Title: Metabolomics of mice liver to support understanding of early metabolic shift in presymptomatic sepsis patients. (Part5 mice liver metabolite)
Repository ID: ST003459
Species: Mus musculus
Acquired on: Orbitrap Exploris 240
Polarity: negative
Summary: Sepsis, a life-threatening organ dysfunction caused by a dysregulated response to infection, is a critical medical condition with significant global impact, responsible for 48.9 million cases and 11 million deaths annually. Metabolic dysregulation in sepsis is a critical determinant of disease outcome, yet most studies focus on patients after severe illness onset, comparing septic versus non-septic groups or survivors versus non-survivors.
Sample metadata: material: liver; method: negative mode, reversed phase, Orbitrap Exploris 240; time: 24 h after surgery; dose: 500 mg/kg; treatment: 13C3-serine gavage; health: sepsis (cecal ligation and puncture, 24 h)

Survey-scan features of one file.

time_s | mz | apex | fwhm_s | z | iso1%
253 | 596.882 | 1.4e5 | 7 | 1 | 32
253 | 235.076 | 9.0e4 | 4 | - | -
253 | 287.987 | 8.7e4 | 7 | - | -
253 | 307.969 | 6.5e4 | 4 | - | -
253 | 333.976 | 5.5e4 | 5 | - | -
253 | 464.063 | 5.4e4 | 6 | - | -
254 | 160.842 | 2.3e5 | 7 | - | -
254 | 162.839 | 2.2e5 | 8 | - | -
254 | 126.881 | 1.6e5 | 4 | - | -
254 | 389.003 | 1.6e5 | 4 | 1 | 19
254 | 136.910 | 1.4e5 | 10 | - | -
254 | 170.871 | 1.3e5 | 10 | - | -
254 | 128.878 | 1.1e5 | 7 | - | -
254 | 349.868 | 1.0e5 | 7 | 1 | 18
254 | 172.868 | 8.0e4 | 10 | - | -
254 | 447.131 | 8.0e4 | 3 | - | -
254 | 362.042 | 1.3e5 | 3 | 1 | 16
255 | 352.013 | 1.2e5 | 3 | - | -
255 | 341.984 | 1.2e5 | 3 | - | -
255 | 343.981 | 7.7e4 | 3 | - | -
255 | 317.044 | 5.3e4 | 3 | - | -
255 | 187.109 | 5.1e4 | 4 | - | -
256 | 248.904 | 9.3e4 | 10 | - | -
256 | 360.062 | 7.5e4 | 4 | - | -
256 | 300.921 | 5.3e4 | 4 | - | -
256 | 274.974 | 3.0e5 | 3 | - | -
256 | 130.051 | 2.0e5 | 4 | - | -
256 | 239.903 | 1.7e5 | 11 | - | -
256 | 264.945 | 1.6e5 | 3 | - | -
256 | 234.956 | 1.3e5 | 3 | - | -
256 | 279.954 | 1.2e5 | 3 | - | -
256 | 380.886 | 9.2e4 | 3 | - | -
256 | 138.041 | 6.4e4 | 3 | - | -
256 | 325.959 | 6.3e4 | 3 | - | -
256 | 275.919 | 6.2e4 | 10 | - | -
256 | 310.950 | 5.7e4 | 3 | - | -
256 | 88.040 | 5.6e4 | 4 | - | -
256 | 266.942 | 5.4e4 | 3 | - | -
257 | 378.098 | 6.3e4 | 3 | - | -
258 | 257.914 | 8.2e4 | 11 | - | -
258 | 117.019 | 1.9e5 | 3 | - | -
258 | 251.913 | 6.1e4 | 3 | - | -
258 | 241.884 | 6.1e4 | 4 | - | -
258 | 261.942 | 5.9e4 | 3 | - | -
258 | 234.927 | 5.8e4 | 7 | - | -
259 | 197.902 | 3.3e5 | 10 | - | -
259 | 205.840 | 3.2e5 | 6 | - | -
259 | 161.850 | 1.3e5 | 6 | - | -
259 | 219.863 | 1.2e5 | 6 | - | -
259 | 209.834 | 1.1e5 | 6 | - | -
259 | 238.875 | 1.1e5 | 10 | - | -
259 | 303.914 | 1.1e5 | 10 | - | -
259 | 129.867 | 1.0e5 | 6 | - | -
259 | 199.899 | 9.9e4 | 10 | - | -
259 | 293.885 | 9.5e4 | 9 | - | -
259 | 223.902 | 8.8e4 | 11 | - | -
259 | 187.873 | 8.3e4 | 10 | - | -
259 | 153.913 | 8.3e4 | 10 | - | -
259 | 213.873 | 7.6e4 | 6 | - | -
259 | 197.808 | 7.1e4 | 6 | - | -
259 | 265.890 | 6.1e4 | 9 | - | -
259 | 228.846 | 5.8e4 | 6 | - | -
259 | 255.822 | 5.6e4 | 8 | - | -
259 | 123.878 | 5.5e4 | 6 | - | -
259 | 195.811 | 5.1e4 | 6 | - | -
260 | 219.845 | 1.7e5 | 9 | - | -
260 | 252.916 | 5.7e4 | 10 | - | -
260 | 189.870 | 5.6e4 | 6 | - | -
261 | 229.874 | 1.9e5 | 11 | - | -
261 | 221.843 | 1.1e5 | 9 | - | -
261 | 465.787 | 7.7e4 | 15 | - | -
261 | 231.871 | 7.3e4 | 10 | - | -
261 | 257.819 | 6.1e4 | 7 | - | -
261 | 182.897 | 5.6e4 | 6 | - | -
261 | 238.858 | 5.2e4 | 7 | - | -
261 | 453.786 | 5.1e4 | 6 | - | -
261 | 207.837 | 3.0e5 | 6 | - | -
261 | 155.874 | 2.1e5 | 6 | - | -
261 | 157.872 | 1.2e5 | 6 | - | -
261 | 163.847 | 1.1e5 | 6 | - | -
261 | 656.715 | 5.3e4 | 5 | 1 | 36
261 | 211.918 | 5.2e4 | 8 | - | -
263 | 270.979 | 9.0e4 | 3 | - | -
263 | 218.067 | 3.4e5 | 4 | - | -
263 | 341.984 | 2.1e5 | 4 | 1 | 10
263 | 220.074 | 1.6e5 | 4 | - | -
263 | 352.013 | 1.5e5 | 3 | - | -
263 | 244.130 | 1.1e5 | 3 | - | -
263 | 262.087 | 1.1e5 | 3 | - | -
264 | 267.099 | 2.9e5 | 3 | - | -
264 | 362.042 | 1.8e5 | 4 | 1 | 18
264 | 483.928 | 1.6e5 | 2 | - | -
264 | 187.109 | 1.4e5 | 3 | - | -
264 | 370.994 | 9.9e4 | 4 | - | -
264 | 220.129 | 8.7e4 | 3 | - | -
264 | 317.044 | 7.9e4 | 3 | - | -
264 | 319.045 | 5.5e4 | 3 | - | -
265 | 325.997 | 2.6e5 | 4 | - | -
265 | 315.968 | 1.3e5 | 3 | - | -
265 | 314.960 | 8.1e4 | 4 | - | -
265 | 425.922 | 6.6e4 | 4 | - | -
265 | 336.168 | 2.2e5 | 3 | - | -
265 | 302.136 | 5.1e4 | 3 | - | -
266 | 329.930 | 5.7e4 | 2 | - | -
267 | 205.065 | 3.1e5 | 3 | - | -
267 | 231.099 | 1.2e5 | 3 | - | -
267 | 511.793 | 1.0e5 | 17 | - | -
267 | 256.955 | 8.6e4 | 16 | - | -
267 | 349.987 | 8.1e4 | 3 | - | -
267 | 213.088 | 7.8e4 | 3 | - | -
267 | 223.902 | 7.6e4 | 5 | - | -
267 | 199.899 | 7.2e4 | 5 | - | -
267 | 494.790 | 6.9e4 | 12 | 1 | 20
267 | 138.907 | 6.5e4 | 5 | - | -
267 | 258.916 | 5.4e4 | 7 | - | -
267 | 210.885 | 5.2e4 | 6 | - | -
268 | 336.859 | 2.0e5 | 12 | 1 | 14
268 | 136.910 | 1.9e5 | 5 | - | -
268 | 126.881 | 1.7e5 | 5 | - | -
268 | 170.871 | 1.5e5 | 5 | - | -
268 | 364.003 | 1.5e5 | 3 | - | -
268 | 353.974 | 1.2e5 | 3 | - | -
268 | 128.878 | 1.2e5 | 6 | - | -
268 | 164.836 | 1.1e5 | 5 | - | -
268 | 180.973 | 1.1e5 | 6 | - | -
268 | 343.946 | 9.7e4 | 3 | - | -
268 | 248.887 | 7.7e4 | 5 | - | -
268 | 189.858 | 6.1e4 | 5 | - | -
268 | 133.907 | 6.1e4 | 5 | - | -
268 | 345.942 | 6.0e4 | 3 | - | -
268 | 209.834 | 6.0e4 | 4 | - | -
268 | 185.845 | 5.8e4 | 6 | - | -
268 | 197.890 | 5.7e4 | 5 | - | -
268 | 132.868 | 3.7e5 | 11 | - | -
268 | 308.162 | 3.3e5 | 3 | 1 | 13
268 | 160.842 | 3.3e5 | 5 | 1 | 3
268 | 134.865 | 2.8e5 | 6 | - | -
268 | 180.900 | 2.1e5 | 5 | - | -
268 | 207.837 | 1.7e5 | 4 | - | -
268 | 219.845 | 1.7e5 | 4 | - | -
268 | 205.840 | 1.7e5 | 4 | - | -
268 | 172.868 | 1.1e5 | 5 | - | -
268 | 136.863 | 1.1e5 | 6 | - | -
268 | 183.848 | 1.1e5 | 5 | - | -
268 | 221.842 | 1.1e5 | 4 | - | -
268 | 267.146 | 1.0e5 | 3 | - | -
268 | 187.861 | 8.9e4 | 5 | - | -
268 | 326.830 | 8.6e4 | 5 | - | -
268 | 238.858 | 8.3e4 | 5 | - | -
268 | 231.871 | 7.1e4 | 5 | - | -
268 | 163.847 | 7.0e4 | 4 | - | -
268 | 170.833 | 6.7e4 | 11 | - | -
268 | 219.863 | 6.4e4 | 4 | - | -
268 | 153.900 | 6.1e4 | 5 | - | -
268 | 161.850 | 6.1e4 | 4 | - | -
268 | 238.875 | 6.1e4 | 4 | - | -
268 | 211.918 | 5.9e4 | 5 | - | -
268 | 129.867 | 5.5e4 | 4 | - | -
268 | 255.822 | 5.2e4 | 6 | - | -
268 | 197.808 | 5.2e4 | 4 | - | -
268 | 193.877 | 5.0e4 | 8 | - | -
269 | 258.182 | 9.4e4 | 3 | - | -
270 | 667.070 | 3.7e5 | 3 | - | -
270 | 668.073 | 2.7e5 | 3 | - | -
270 | 666.066 | 2.4e5 | 3 | - | -
270 | 669.075 | 2.3e5 | 3 | 1 | 64
270 | 665.064 | 2.2e5 | 3 | - | -
270 | 232.931 | 1.8e5 | 4 | - | -
270 | 188.941 | 1.6e5 | 4 | 1 | 15
270 | 343.995 | 1.4e5 | 5 | 1 | 16
270 | 263.023 | 1.2e5 | 3 | - | -
270 | 68.129 | 1.2e5 | 2 | - | -
270 | 111.009 | 1.0e5 | 3 | - | -
270 | 229.937 | 9.1e4 | 3 | - | -
270 | 332.147 | 8.0e4 | 4 | - | -
270 | 185.947 | 7.1e4 | 5 | - | -
270 | 175.942 | 6.8e4 | 4 | - | -
270 | 143.952 | 6.5e4 | 4 | - | -
270 | 664.057 | 6.3e4 | 3 | - | -
270 | 133.014 | 6.1e4 | 2 | - | -
270 | 186.934 | 5.7e4 | 3 | - | -
270 | 633.127 | 5.2e4 | 3 | - | -
271 | 215.073 | 2.1e5 | 3 | - | -
271 | 260.125 | 1.1e5 | 3 | - | -
271 | 635.134 | 7.4e4 | 3 | - | -
271 | 185.962 | 6.3e4 | 3 | - | -
271 | 157.931 | 6.0e4 | 4 | - | -
272 | 247.962 | 3.9e5 | 4 | 1 | 6
272 | 369.099 | 3.3e5 | 3 | 1 | 30
272 | 237.934 | 3.2e5 | 3 | - | -
272 | 239.931 | 1.1e5 | 3 | - | -
272 | 219.009 | 8.9e4 | 3 | - | -
272 | 203.973 | 7.9e4 | 4 | - | -
272 | 193.944 | 6.9e4 | 3 | - | -
272 | 259.999 | 6.7e4 | 3 | - | -
272 | 227.905 | 2.3e5 | 3 | - | -
272 | 229.902 | 1.5e5 | 3 | - | -
272 | 375.182 | 8.8e4 | 3 | - | -
273 | 521.285 | 2.7e5 | 3 | 1 | 29
273 | 108.020 | 2.2e5 | 3 | - | -
273 | 154.036 | 1.5e5 | 3 | - | -
273 | 337.960 | 1.1e5 | 3 | - | -
273 | 344.031 | 7.9e4 | 3 | - | -
273 | 236.930 | 7.8e4 | 4 | - | -
273 | 387.225 | 6.6e4 | 3 | - | -
273 | 414.284 | 6.6e4 | 3 | - | -
273 | 150.018 | 5.5e4 | 3 | - | -
273 | 155.040 | 5.4e4 | 3 | - | -
274 | 296.957 | 3.3e5 | 3 | 1 | 12
274 | 313.959 | 2.4e5 | 3 | - | -
274 | 137.899 | 1.9e5 | 4 | - | -
274 | 315.204 | 1.9e5 | 3 | - | -
274 | 239.903 | 1.4e5 | 4 | - | -
274 | 402.984 | 1.4e5 | 3 | - | -
274 | 152.024 | 1.3e5 | 3 | - | -
274 | 286.928 | 1.1e5 | 3 | - | -
274 | 163.941 | 1.1e5 | 5 | - | -
274 | 303.930 | 9.5e4 | 3 | - | -
274 | 276.899 | 9.5e4 | 3 | - | -
274 | 341.954 | 7.1e4 | 3 | - | -
274 | 257.914 | 6.7e4 | 3 | - | -
274 | 250.951 | 6.4e4 | 3 | - | -
274 | 364.981 | 5.9e4 | 3 | - | -
274 | 396.881 | 5.8e4 | 3 | - | -
274 | 278.896 | 5.8e4 | 3 | - | -
274 | 395.205 | 3.8e5 | 3 | 1 | 17
274 | 215.869 | 3.4e5 | 4 | - | -
274 | 125.873 | 2.7e5 | 4 | - | -
274 | 227.894 | 2.3e5 | 4 | - | -
274 | 217.866 | 2.0e5 | 4 | - | -
274 | 127.870 | 1.9e5 | 4 | - | -
274 | 248.925 | 1.6e5 | 4 | 1 | 12
274 | 229.874 | 1.6e5 | 4 | - | -
274 | 197.902 | 1.4e5 | 4 | - | -
274 | 219.845 | 1.1e5 | 4 | - | -
275 | 132.868 | 1.5e5 | 2 | - | -
276 | 308.125 | 2.7e5 | 3 | - | -
276 | 295.094 | 1.7e5 | 3 | - | -
276 | 356.000 | 9.4e4 | 3 | - | -
276 | 211.109 | 8.5e4 | 20 | - | -
276 | 244.059 | 8.0e4 | 3 | - | -
276 | 357.997 | 6.7e4 | 3 | - | -
276 | 383.990 | 3.5e5 | 3 | 1 | 24
276 | 576.021 | 3.1e5 | 3 | 1 | 28
276 | 302.045 | 2.9e5 | 3 | - | -
276 | 407.052 | 2.6e5 | 3 | 1 | 26
276 | 488.917 | 2.2e5 | 3 | 1 | 23
276 | 331.036 | 2.1e5 | 3 | - | -
276 | 371.921 | 1.7e5 | 3 | - | -
276 | 162.982 | 1.7e5 | 7 | - | -
276 | 187.109 | 1.6e5 | 3 | - | -
276 | 110.025 | 1.5e5 | 3 | - | -
276 | 390.933 | 1.2e5 | 4 | - | -
276 | 311.050 | 1.1e5 | 3 | - | -
276 | 407.898 | 1.1e5 | 3 | - | -
276 | 152.035 | 1.0e5 | 3 | - | -
276 | 344.987 | 9.0e4 | 2 | - | -
276 | 410.975 | 8.9e4 | 3 | - | -
276 | 333.094 | 7.5e4 | 2 | - | -
276 | 455.972 | 6.5e4 | 5 | - | -
276 | 442.912 | 6.4e4 | 3 | - | -
276 | 331.060 | 5.8e4 | 3 | - | -
276 | 511.090 | 5.6e4 | 3 | - | -
276 | 423.047 | 5.3e4 | 3 | - | -
276 | 392.930 | 5.0e4 | 3 | - | -
276 | 126.905 | 5.0e4 | 7 | - | -
277 | 103.040 | 3.9e5 | 3 | 1 | 6
277 | 102.949 | 3.9e5 | 15 | - | -
277 | 231.098 | 2.7e5 | 2 | - | -
277 | 463.151 | 2.2e5 | 3 | - | -
277 | 136.863 | 1.6e5 | 27 | - | -
277 | 332.959 | 1.4e5 | 3 | - | -
277 | 365.932 | 7.6e4 | 4 | - | -
277 | 360.141 | 7.0e4 | 3 | - | -
277 | 437.967 | 6.3e4 | 4 | - | -
277 | 487.910 | 5.6e4 | 3 | - | -
278 | 400.021 | 7.9e4 | 3 | - | -
278 | 375.961 | 7.6e4 | 3 | - | -
278 | 400.962 | 5.5e4 | 4 | - | -
278 | 445.943 | 5.4e4 | 5 | - | -
278 | 229.902 | 5.5e4 | 6 | - | -
279 | 276.102 | 1.3e5 | 3 | - | -
280 | 336.168 | 1.4e5 | 3 | 1 | 14
280 | 440.038 | 8.4e4 | 3 | - | -
280 | 344.031 | 7.6e4 | 3 | - | -
280 | 345.039 | 7.2e4 | 3 | - | -
280 | 403.068 | 1.9e5 | 3 | - | -
280 | 393.039 | 1.4e5 | 2 | - | -
280 | 383.011 | 1.1e5 | 2 | - | -
280 | 358.071 | 9.3e4 | 3 | - | -
280 | 259.093 | 8.9e4 | 3 | - | -
280 | 339.838 | 8.0e4 | 16 | - | -
280 | 385.008 | 6.2e4 | 3 | - | -
280 | 435.985 | 5.9e4 | 3 | - | -
282 | 238.858 | 9.9e4 | 14 | - | -
282 | 332.146 | 5.4e4 | 3 | - | -
282 | 237.934 | 1.0e5 | 6 | - | -
282 | 227.905 | 7.5e4 | 6 | - | -
282 | 247.962 | 7.4e4 | 6 | - | -
282 | 680.199 | 5.0e4 | 3 | - | -
283 | 258.182 | 3.6e5 | 3 | - | -
283 | 155.874 | 2.8e5 | 17 | - | -
283 | 157.872 | 2.0e5 | 18 | - | -
284 | 304.152 | 1.1e5 | 3 | - | -
284 | 259.962 | 2.6e5 | 3 | - | -
284 | 251.931 | 2.1e5 | 3 | - | -
284 | 249.091 | 2.0e5 | 3 | - | -
284 | 285.910 | 1.7e5 | 3 | - | -
284 | 143.035 | 1.3e5 | 3 | - | -
284 | 201.088 | 1.3e5 | 3 | - | -
284 | 99.045 | 1.3e5 | 3 | - | -
284 | 287.907 | 1.2e5 | 3 | - | -
284 | 250.942 | 8.2e4 | 3 | - | -
284 | 101.024 | 7.5e4 | 3 | - | -
284 | 260.971 | 5.5e4 | 3 | - | -
285 | 187.109 | 2.7e5 | 3 | - | -
285 | 331.060 | 1.5e5 | 3 | - | -
285 | 321.031 | 8.9e4 | 3 | - | -
285 | 333.060 | 8.2e4 | 3 | - | -
285 | 240.855 | 5.9e4 | 15 | - | -
286 | 366.029 | 3.9e5 | 3 | 1 | 12
286 | 376.057 | 3.4e5 | 3 | 1 | 16
286 | 187.861 | 1.6e5 | 10 | - | -
286 | 185.845 | 1.1e5 | 10 | - | -
286 | 189.858 | 9.6e4 | 10 | - | -
286 | 316.151 | 7.9e4 | 4 | - | -
286 | 330.052 | 5.6e4 | 3 | - | -
286 | 183.848 | 1.4e5 | 14 | - | -
287 | 298.070 | 3.6e5 | 3 | - | -
288 | 301.131 | 2.6e5 | 3 | 1 | 30
288 | 426.941 | 1.3e5 | 3 | - | -
288 | 274.141 | 9.7e4 | 3 | - | -
288 | 231.099 | 7.2e4 | 3 | - | -
288 | 461.910 | 3.5e5 | 3 | 1 | 23
288 | 436.969 | 1.7e5 | 3 | - | -
288 | 497.886 | 1.5e5 | 3 | - | -
288 | 471.938 | 1.4e5 | 3 | - | -
288 | 481.967 | 1.3e5 | 3 | - | -
288 | 499.883 | 1.3e5 | 3 | - | -
288 | 536.895 | 7.6e4 | 3 | - | -
288 | 435.961 | 6.3e4 | 3 | - | -
290 | 286.189 | 3.8e5 | 3 | 1 | 16
290 | 307.856 | 1.3e5 | 25 | - | -
291 | 180.900 | 2.3e5 | 24 | - | -
291 | 326.830 | 1.1e5 | 14 | - | -
291 | 153.900 | 7.6e4 | 14 | - | -
291 | 443.263 | 5.3e4 | 3 | - | -
291 | 207.919 | 5.0e4 | 10 | - | -
291 | 309.109 | 1.5e5 | 3 | - | -
291 | 384.098 | 1.2e5 | 2 | - | -
291 | 236.079 | 7.3e4 | 2 | - | -
291 | 275.880 | 5.7e4 | 23 | - | -
292 | 231.871 | 9.0e4 | 25 | - | -
292 | 277.086 | 8.7e4 | 4 | - | -
292 | 346.162 | 6.4e4 | 5 | - | -
293 | 219.863 | 1.3e5 | 11 | - | -
293 | 248.904 | 8.8e4 | 12 | - | -
293 | 345.178 | 8.8e4 | 3 | - | -
293 | 304.152 | 8.0e4 | 3 | - | -
293 | 465.787 | 7.6e4 | 25 | 1 | 37
293 | 258.146 | 6.1e4 | 4 | - | -
293 | 265.851 | 6.0e4 | 17 | - | -
293 | 205.840 | 3.9e5 | 10 | - | -
293 | 197.902 | 2.8e5 | 13 | - | -
293 | 100.934 | 2.2e5 | 4 | - | -
293 | 211.918 | 1.8e5 | 13 | - | -
293 | 129.936 | 1.7e5 | 5 | 1 | 8
293 | 163.847 | 1.7e5 | 6 | - | -
293 | 221.842 | 1.6e5 | 22 | - | -
293 | 161.850 | 1.5e5 | 7 | - | -
293 | 209.834 | 1.3e5 | 7 | - | -
293 | 238.875 | 1.2e5 | 6 | - | -
293 | 197.808 | 1.1e5 | 11 | - | -
293 | 257.819 | 1.1e5 | 19 | - | -
293 | 199.899 | 1.1e5 | 13 | - | -
293 | 123.902 | 1.0e5 | 17 | - | -
293 | 293.885 | 9.9e4 | 4 | - | -
293 | 187.873 | 9.9e4 | 6 | - | -
293 | 129.867 | 9.5e4 | 11 | - | -
293 | 195.811 | 9.2e4 | 10 | - | -
293 | 167.928 | 9.0e4 | 14 | - | -
293 | 303.913 | 8.3e4 | 8 | - | -
293 | 223.902 | 8.2e4 | 12 | - | -
293 | 173.926 | 8.2e4 | 6 | - | -
293 | 148.879 | 8.0e4 | 7 | - | -
293 | 133.907 | 8.0e4 | 13 | - | -
293 | 153.913 | 7.8e4 | 14 | - | -
293 | 144.923 | 7.4e4 | 13 | - | -
293 | 189.870 | 6.7e4 | 11 | - | -
293 | 228.846 | 6.7e4 | 8 | - | -
293 | 213.873 | 6.6e4 | 11 | - | -
293 | 201.889 | 6.2e4 | 9 | - | -
293 | 123.878 | 5.8e4 | 11 | - | -
293 | 199.805 | 5.7e4 | 11 | - | -
293 | 252.916 | 5.6e4 | 11 | - | -
293 | 283.856 | 5.6e4 | 9 | - | -
293 | 315.168 | 5.3e4 | 3 | - | -
293 | 85.947 | 5.2e4 | 5 | - | -
293 | 165.844 | 5.1e4 | 5 | - | -
293 | 332.146 | 5.0e4 | 2 | - | -
